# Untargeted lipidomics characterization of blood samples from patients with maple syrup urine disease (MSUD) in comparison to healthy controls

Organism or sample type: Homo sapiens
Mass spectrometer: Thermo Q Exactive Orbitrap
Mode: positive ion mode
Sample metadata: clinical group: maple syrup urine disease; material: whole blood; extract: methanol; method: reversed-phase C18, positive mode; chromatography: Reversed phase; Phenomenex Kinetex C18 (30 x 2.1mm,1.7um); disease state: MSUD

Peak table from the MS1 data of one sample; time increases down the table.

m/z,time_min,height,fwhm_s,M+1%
173.0921,1.45,1.8e4,65,-
186.1488,1.45,1.7e4,65,-
291.2527,1.45,1.7e4,25,-
154.0862,1.45,1.7e4,73,-
486.3560,1.45,1.5e4,12,-
134.1176,1.45,1.4e4,60,-
274.2009,1.45,1.3e4,8,-
476.2742,1.47,1.7e5,8,-
746.5614,1.47,1.4e5,20,42
313.2732,1.47,8.8e4,9,21
469.3892,1.47,8.6e4,6,-
424.3628,1.47,7.5e4,18,-
246.1369,1.47,4.0e4,126,-
369.1244,1.47,3.3e4,42,-
702.5352,1.50,2.0e5,13,41
560.3112,1.50,2.0e5,5,-
302.3050,1.50,2.0e5,8,22
339.2890,1.50,1.2e5,5,-
176.1394,1.50,5.0e4,92,-
679.4384,1.50,3.4e4,5,-
521.4194,1.50,3.4e4,5,-
723.4641,1.50,2.6e4,8,-
199.0753,1.50,1.8e4,17,-
552.3289,1.52,1.7e5,5,-
326.3778,1.52,1.2e5,9,-
572.3704,1.52,8.3e4,5,-
622.4071,1.52,5.7e4,7,-
380.3367,1.52,3.4e4,23,-
620.3917,1.52,3.0e4,5,-
680.4468,1.52,2.7e4,5,-
635.4126,1.52,2.7e4,33,-
628.1941,1.52,1.8e4,61,-
283.2629,1.54,4.5e4,135,-
591.3858,1.54,3.8e4,21,-
503.2941,1.54,2.6e4,7,-
319.2839,1.54,1.7e4,16,-
636.4226,1.56,1.5e5,5,-
666.3970,1.56,8.0e4,5,-
445.3091,1.56,5.4e4,8,-
504.3400,1.56,5.3e4,8,-
636.1030,1.56,4.0e4,5,-
342.3365,1.56,2.4e4,14,-
275.2579,1.56,1.7e4,16,-
548.3708,1.58,1.9e5,4,-
578.3451,1.58,8.3e4,5,-
311.2942,1.58,4.2e4,43,-
670.3800,1.58,4.2e4,9,-
503.3339,1.58,3.7e4,30,-
476.3580,1.58,2.8e4,23,-
230.1389,1.58,1.9e4,84,-
487.3598,1.58,1.8e4,16,-
242.2840,1.58,1.8e4,46,-
336.3258,1.61,1.4e5,5,-
706.4647,1.61,8.2e4,5,-
412.3896,1.61,7.5e4,4,-
421.3520,1.61,2.8e4,29,-
253.1800,1.61,1.8e4,14,-
432.2375,1.61,1.4e4,10,-
680.4128,1.63,8.4e4,5,-
398.3627,1.63,5.3e4,8,-
760.5781,1.63,5.1e4,5,-
506.3611,1.63,4.8e4,9,-
459.3077,1.63,4.2e4,27,-
417.3360,1.63,3.6e4,16,-
421.2244,1.63,2.4e4,22,-
433.3307,1.63,1.7e4,9,-
385.2940,1.63,1.6e4,9,-
468.3085,1.65,1.4e5,5,24
352.3207,1.65,1.4e5,5,-
410.3740,1.65,9.1e4,4,-
360.3621,1.65,9.0e4,12,26
506.3242,1.65,7.8e4,5,-
379.2376,1.65,7.6e4,5,-
716.5522,1.65,7.1e4,5,-
443.3340,1.65,3.8e4,64,-
480.1571,1.65,2.6e4,12,-
894.5313,1.65,2.5e4,5,-
464.2933,1.65,1.8e4,8,-
205.1104,1.65,1.7e4,74,-
140.0018,1.65,1.7e4,33,-
262.1496,1.65,1.7e4,7,-
209.1173,1.65,1.5e4,14,-
264.1722,1.65,1.4e4,13,-
350.3261,1.67,1.1e5,31,-
251.0466,1.67,9.8e4,26,-
672.5252,1.67,9.2e4,7,-
377.3259,1.67,8.1e4,33,-
333.2996,1.67,7.4e4,29,-
450.2766,1.67,5.4e4,21,41
311.1038,1.67,5.3e4,29,-
606.3762,1.67,4.0e4,7,-
461.3582,1.67,2.2e4,13,-
241.2160,1.67,2.2e4,74,-
391.3527,1.67,2.1e4,20,-
363.1714,1.67,2.0e4,22,-
209.1536,1.67,1.6e4,10,-
221.1230,1.67,1.5e4,13,-
196.1260,1.67,1.4e4,14,-
684.3957,1.69,1.3e5,8,39
628.4985,1.69,1.2e5,8,37
604.3623,1.69,8.2e4,7,-
241.0858,1.69,5.1e4,124,-
399.3079,1.69,4.6e4,29,-
892.5163,1.69,3.1e4,12,-
331.0018,1.69,2.2e4,88,-
399.3251,1.69,1.9e4,8,-
237.1695,1.69,1.5e4,12,-
213.1123,1.69,1.4e4,8,-
584.4725,1.71,1.4e5,8,35
902.5374,1.71,3.9e4,20,49
900.5224,1.71,2.2e4,14,-
253.1432,1.71,2.1e4,61,-
490.3736,1.71,1.5e4,13,-
564.3658,1.74,1.1e5,5,35
496.3757,1.74,3.0e4,5,-
243.1952,1.74,2.4e4,9,-
261.1097,1.74,2.4e4,55,-
290.1592,1.74,2.4e4,7,-
197.1172,1.74,2.2e4,119,-
351.3295,1.74,2.1e4,22,-
158.1176,1.74,1.9e4,79,-
237.1484,1.74,1.7e4,18,-
232.1543,1.74,1.5e4,20,-
698.5192,1.76,1.8e5,7,40
540.4465,1.76,1.8e5,9,40
140.0680,1.76,1.6e5,5,-
608.3914,1.76,1.5e5,9,35
309.3259,1.76,9.9e4,4,-
420.3316,1.76,9.7e4,20,27
274.2738,1.76,9.3e4,63,-
355.2818,1.76,7.9e4,25,-
278.2451,1.76,6.6e4,4,-
245.1857,1.76,5.6e4,116,-
311.2556,1.76,5.6e4,12,-
676.4536,1.76,5.6e4,10,-
210.1003,1.76,5.5e4,53,-
703.4734,1.76,5.0e4,8,-
415.2816,1.76,4.7e4,30,-
151.0965,1.76,4.6e4,116,-
371.2553,1.76,4.6e4,20,-
335.1249,1.76,4.5e4,13,-
154.0443,1.76,4.4e4,84,-
402.3213,1.76,4.4e4,34,-
173.0783,1.76,4.4e4,43,-
289.2734,1.76,4.0e4,27,-
171.1379,1.76,3.9e4,69,-
365.1357,1.76,3.8e4,12,-
195.1378,1.76,3.8e4,126,-
343.2951,1.76,3.7e4,27,-
369.2990,1.76,3.6e4,22,-
229.1436,1.76,3.5e4,105,-
429.2399,1.76,3.2e4,14,-
139.0753,1.76,3.2e4,105,-
425.2874,1.76,3.2e4,12,-
302.1960,1.76,3.1e4,74,-
181.1222,1.76,3.1e4,117,-
306.2999,1.76,2.9e4,31,-
301.1408,1.76,2.9e4,42,-
193.1434,1.76,2.9e4,118,-
227.2232,1.76,2.9e4,66,-
719.4504,1.76,2.8e4,5,-
193.1222,1.76,2.6e4,31,-
337.1042,1.76,2.5e4,7,-
387.3101,1.76,2.4e4,18,-
228.1593,1.76,2.4e4,18,-
167.1066,1.76,2.3e4,108,-
155.1066,1.76,2.3e4,65,-
295.1515,1.76,2.3e4,14,-
504.3894,1.76,2.3e4,12,-
445.2328,1.76,2.2e4,21,-
239.1641,1.76,2.2e4,68,-
262.1647,1.76,2.2e4,34,-
263.2367,1.76,2.1e4,60,-
199.1328,1.76,2.1e4,74,-
520.5086,1.76,2.1e4,63,-
208.1331,1.76,2.1e4,38,-
241.1796,1.76,2.1e4,79,-
335.2208,1.76,2.0e4,13,-
219.1742,1.76,2.0e4,9,-
223.1691,1.76,1.9e4,78,-
246.2425,1.76,1.9e4,9,-
496.4202,1.78,1.7e5,9,36
452.3129,1.78,1.6e5,7,21
739.5451,1.78,9.4e4,8,47
874.5065,1.78,3.1e4,12,-
634.4070,1.78,3.0e4,8,-
288.1804,1.78,1.7e4,26,-
416.2144,1.78,1.7e4,17,-
356.3520,1.78,1.7e4,9,-
504.3054,1.80,1.7e5,6,-
580.3603,1.80,1.4e5,5,-
452.3941,1.80,1.4e5,13,29
341.3047,1.80,1.0e5,8,-
251.2003,1.80,3.1e4,70,-
808.5678,1.82,1.8e5,5,48
876.5219,1.82,1.7e5,8,45
703.5380,1.82,1.7e5,5,-
312.3621,1.82,1.1e5,8,-
326.3051,1.82,7.7e4,5,-
688.4983,1.82,3.5e4,8,-
